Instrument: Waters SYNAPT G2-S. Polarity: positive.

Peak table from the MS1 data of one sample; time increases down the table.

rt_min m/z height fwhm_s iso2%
11.57 152.082 1.4e3 212 -
11.57 902.812 1.2e3 210 -
11.57 909.779 1.2e3 89 -
11.57 135.092 1.1e3 208 -
11.57 393.210 6.6e2 15 -
11.57 195.142 6.4e2 9 -
11.57 813.693 5.8e2 32 -
11.57 939.741 5.2e2 9 -
11.59 495.440 7.5e2 41 -
11.59 210.171 7.0e2 40 -
11.59 178.097 6.9e2 18 -
11.59 207.017 6.5e2 9 -
11.59 232.120 6.4e2 35 -
11.59 681.994 5.9e2 13 -
11.59 867.686 5.1e2 10 -
11.59 156.132 5.1e2 6 -
11.61 858.756 8.3e2 105 -
11.61 851.786 5.9e2 34 -
11.61 584.374 5.7e2 17 -
11.61 913.740 5.6e2 9 -
11.61 813.633 5.4e2 13 -
11.63 179.093 1.7e3 216 -
11.63 142.098 1.1e3 215 -
11.63 666.343 5.5e2 14 -
11.65 207.160 7.9e2 85 -
11.65 113.107 6.8e2 39 -
11.65 375.214 6.1e2 22 -
11.67 874.784 1.8e3 209 -
11.68 169.108 9.5e2 212 -
11.68 677.943 8.1e2 27 -
11.68 313.273 6.2e2 36 -
11.68 153.077 6.1e2 8 -
11.68 365.156 5.6e2 35 -
11.68 799.676 5.5e2 6 -
11.68 920.714 5.4e2 8 -
11.68 137.072 5.2e2 11 -
11.70 277.104 6.9e2 31 -
11.70 296.295 6.4e2 6 -
11.70 399.357 5.8e2 12 -
11.72 827.663 7.6e2 8 -
11.72 139.107 7.1e2 22 -
11.72 903.817 6.5e2 37 -
11.72 282.145 5.4e2 22 -
11.72 223.166 5.3e2 10 -
11.74 196.156 1.8e3 209 -
11.74 521.456 8.0e2 49 -
11.74 261.182 7.4e2 30 -
11.74 196.119 6.7e2 8 -
11.74 259.130 6.2e2 24 -
11.74 234.135 5.6e2 11 -
11.75 140.082 2.5e3 216 -
11.75 841.667 1.1e3 38 -
11.75 321.131 7.2e2 43 -
11.75 210.134 5.4e2 21 -
11.78 128.118 1.1e3 216 -
11.78 186.077 9.9e2 208 -
11.80 564.506 1.0e3 218 -
11.80 191.107 8.6e2 10 -
11.80 716.454 7.4e2 9 -
11.80 475.325 6.9e2 41 -
11.80 174.102 6.8e2 40 -
11.80 123.055 6.6e2 9 -
11.80 612.407 5.5e2 9 -
11.81 337.273 6.3e2 33 -
11.83 391.283 1.3e3 4 -
11.83 566.521 9.5e2 215 -
11.83 180.112 6.1e2 10 -
11.83 451.155 5.2e2 9 -
11.83 138.087 5.0e2 11 -
11.85 803.698 9.1e2 149 -
11.85 836.768 9.0e2 209 -
11.85 402.155 6.2e2 25 -
11.85 912.745 6.1e2 26 -
11.85 787.620 5.9e2 13 -
11.85 121.063 5.3e2 16 -
11.85 453.785 4.9e2 14 -
11.87 801.637 8.2e2 113 -
11.87 592.365 7.9e2 18 -
11.87 901.766 7.2e2 7 -
11.87 177.127 6.8e2 41 -
11.87 842.673 6.8e2 43 -
11.87 349.183 6.5e2 42 -
11.87 145.981 5.6e2 8 -
11.87 664.437 5.3e2 12 -
11.88 136.075 8.1e2 106 -
11.88 867.684 6.7e2 15 -
11.88 109.515 5.8e2 15 -
11.88 148.074 5.5e2 7 -
11.88 399.357 4.8e2 6 -
11.90 382.225 1.6e3 5 -
11.90 901.751 8.6e2 85 -
11.90 236.167 7.5e2 108 -
11.90 219.174 6.4e2 36 -
11.90 249.147 4.9e2 9 -
11.93 423.251 2.5e3 6 -
11.93 369.351 1.8e3 197 -
11.93 206.104 1.5e3 211 -
11.93 380.223 1.2e3 5 -
11.93 425.247 1.0e3 5 -
11.93 393.210 6.4e2 19 -
